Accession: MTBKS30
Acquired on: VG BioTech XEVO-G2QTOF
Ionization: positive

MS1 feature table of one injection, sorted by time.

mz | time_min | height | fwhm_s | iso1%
135.046 | 2.23 | 1.6e2 | 8 | -
149.025 | 2.23 | 1.5e2 | 7 | -
129.054 | 2.24 | 3.3e2 | 8 | -
138.055 | 2.24 | 3.0e2 | 7 | -
150.034 | 2.24 | 1.7e2 | 5 | -
338.127 | 2.24 | 1.2e2 | 4 | -
387.090 | 2.24 | 1.1e2 | 8 | -
327.104 | 2.25 | 3.4e2 | 4 | -
153.055 | 2.25 | 3.1e2 | 7 | -
111.043 | 2.25 | 2.5e2 | 9 | -
341.081 | 2.25 | 1.6e2 | 6 | -
150.028 | 2.25 | 1.1e2 | 8 | -
385.107 | 2.26 | 2.2e2 | 4 | -
209.090 | 2.27 | 4.3e2 | 3 | -
369.081 | 2.27 | 2.0e2 | 3 | -
531.115 | 2.27 | 1.3e2 | 4 | -
184.985 | 2.27 | 1.2e2 | 6 | -
171.028 | 2.27 | 1.2e2 | 7 | -
362.144 | 2.28 | 3.7e2 | 6 | -
427.205 | 2.28 | 2.9e2 | 4 | -
137.059 | 2.29 | 2.9e2 | 6 | -
128.951 | 2.29 | 2.7e2 | 10 | -
235.056 | 2.29 | 2.4e2 | 4 | -
171.990 | 2.29 | 1.3e2 | 10 | -
156.105 | 2.29 | 1.2e2 | 5 | -
168.063 | 2.29 | 1.1e2 | 13 | -
283.166 | 2.30 | 3.8e2 | 4 | -
165.056 | 2.30 | 2.9e2 | 3 | -
135.569 | 2.30 | 2.8e2 | 4 | -
412.164 | 2.30 | 1.7e2 | 6 | -
203.080 | 2.30 | 1.7e2 | 7 | -
190.144 | 2.30 | 1.4e2 | 8 | -
271.071 | 2.31 | 3.6e2 | 7 | -
175.082 | 2.31 | 2.2e2 | 4 | -
305.077 | 2.35 | 3.2e2 | 9 | -
169.978 | 2.35 | 2.5e2 | 13 | -
483.211 | 2.35 | 2.3e2 | 5 | -
323.088 | 2.35 | 1.8e2 | 6 | -
158.058 | 2.35 | 1.3e2 | 3 | -
182.986 | 2.35 | 2.5e2 | 6 | -
164.070 | 2.35 | 2.4e2 | 6 | -
484.207 | 2.35 | 2.1e2 | 2 | -
202.946 | 2.35 | 1.4e2 | 4 | -
605.245 | 2.36 | 2.3e2 | 3 | -
157.077 | 2.36 | 1.7e2 | 9 | -
293.146 | 2.36 | 1.5e2 | 2 | -
198.082 | 2.36 | 1.5e2 | 9 | -
186.956 | 2.37 | 2.7e2 | 7 | -
195.064 | 2.37 | 1.7e2 | 3 | -
171.991 | 2.38 | 2.0e2 | 2 | -
402.119 | 2.38 | 1.5e2 | 3 | -
430.228 | 2.38 | 1.4e2 | 4 | -
167.075 | 2.38 | 1.2e2 | 3 | -
295.082 | 2.38 | 1.6e2 | 7 | -
200.089 | 2.38 | 1.3e2 | 3 | -
371.075 | 2.39 | 3.9e2 | 3 | -
158.119 | 2.39 | 3.5e2 | 2 | -
320.171 | 2.39 | 2.7e2 | 4 | -
619.243 | 2.39 | 2.5e2 | 4 | 47
169.047 | 2.39 | 2.0e2 | 4 | -
367.100 | 2.39 | 1.7e2 | 3 | -
167.066 | 2.39 | 1.3e2 | 4 | -
378.176 | 2.39 | 1.1e2 | 2 | -
131.069 | 2.40 | 2.4e2 | 3 | -
137.021 | 2.40 | 1.9e2 | 4 | -
707.235 | 2.40 | 1.8e2 | 10 | -
184.097 | 2.40 | 1.6e2 | 4 | -
199.990 | 2.40 | 1.4e2 | 2 | -
163.057 | 2.40 | 1.2e2 | 4 | -
240.162 | 2.41 | 3.3e2 | 4 | -
202.106 | 2.41 | 2.3e2 | 4 | -
467.049 | 2.41 | 1.9e2 | 6 | -
147.044 | 2.41 | 3.3e2 | 4 | -
202.951 | 2.41 | 2.0e2 | 17 | -
620.260 | 2.41 | 1.6e2 | 4 | -
213.075 | 2.41 | 1.4e2 | 3 | -
156.065 | 2.42 | 3.6e2 | 3 | -
265.121 | 2.42 | 1.9e2 | 4 | -
449.219 | 2.42 | 1.6e2 | 7 | -
323.085 | 2.42 | 1.3e2 | 7 | -
126.073 | 2.42 | 1.2e2 | 3 | -
110.017 | 2.43 | 2.7e2 | 2 | -
307.087 | 2.43 | 2.2e2 | 4 | -
411.060 | 2.43 | 1.5e2 | 5 | -
157.050 | 2.44 | 3.4e2 | 9 | -
195.065 | 2.44 | 2.0e2 | 3 | -
409.139 | 2.44 | 1.2e2 | 4 | -
181.051 | 2.45 | 3.4e2 | 5 | -
396.133 | 2.45 | 2.9e2 | 5 | -
327.116 | 2.45 | 2.1e2 | 6 | -
111.042 | 2.45 | 1.9e2 | 6 | -
153.052 | 2.45 | 1.7e2 | 8 | -
547.141 | 2.45 | 1.7e2 | 5 | -
154.990 | 2.45 | 1.5e2 | 4 | -
130.970 | 2.45 | 1.4e2 | 6 | -
175.063 | 2.45 | 1.3e2 | 4 | -
167.072 | 2.48 | 2.7e2 | 6 | -
225.074 | 2.48 | 2.4e2 | 7 | -
165.112 | 2.48 | 2.1e2 | 3 | -
517.136 | 2.49 | 3.4e2 | 7 | -
